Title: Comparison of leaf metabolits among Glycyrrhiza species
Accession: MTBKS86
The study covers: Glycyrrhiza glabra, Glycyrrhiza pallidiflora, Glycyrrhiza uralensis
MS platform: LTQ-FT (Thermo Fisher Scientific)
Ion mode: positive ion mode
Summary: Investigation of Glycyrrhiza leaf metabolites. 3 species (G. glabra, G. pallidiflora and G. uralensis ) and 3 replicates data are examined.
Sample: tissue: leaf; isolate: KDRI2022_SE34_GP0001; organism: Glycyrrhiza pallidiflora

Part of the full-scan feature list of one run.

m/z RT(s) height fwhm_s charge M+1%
913.517 2445 2.5e5 10 1 52
665.390 2452 1.5e5 12 1 34
941.512 2454 3.0e5 16 1 49
1084.571 2456 1.2e5 12 1 49
1124.683 2461 1.2e5 283 - -
235.181 2463 1.3e5 47 1 4
797.470 2468 4.3e5 12 1 51
797.427 2468 1.4e5 12 1 46
797.454 2468 1.2e5 12 1 49
1070.063 2473 2.3e5 15 1 28
376.038 2482 2.2e5 20 - -
1069.560 2485 2.9e6 26 1 57
1069.485 2485 8.5e5 23 1 65
1070.537 2485 3.4e5 28 1 39
923.501 2485 2.5e5 20 1 53
534.760 2485 2.4e5 23 2 59
534.775 2485 1.3e5 26 2 54
534.781 2485 1.1e5 29 2 63
1091.543 2493 1.2e5 25 1 73
810.918 2496 1.3e5 213 - -
299.092 2496 1.1e5 13 1 25
376.038 2504 2.0e5 32 - -
235.181 2506 1.2e5 39 - -
371.112 2517 3.0e5 5 1 34
371.113 2521 4.3e5 10 1 24
353.102 2521 1.3e5 10 - -
1039.549 2523 5.4e5 11 1 60
677.375 2526 1.1e6 12 1 27
694.402 2526 1.0e6 16 1 32
699.357 2526 6.3e5 16 1 34
659.364 2526 3.8e5 12 1 28
694.370 2526 2.7e5 14 1 38
694.389 2526 2.2e5 12 1 46
677.344 2526 1.8e5 12 1 40
1370.768 2526 1.8e5 12 1 71
699.324 2526 1.7e5 14 1 26
677.364 2526 1.6e5 16 1 16
1375.724 2526 1.1e5 12 1 71
353.269 2526 1.1e5 10 - -
699.345 2528 1.3e5 14 1 30
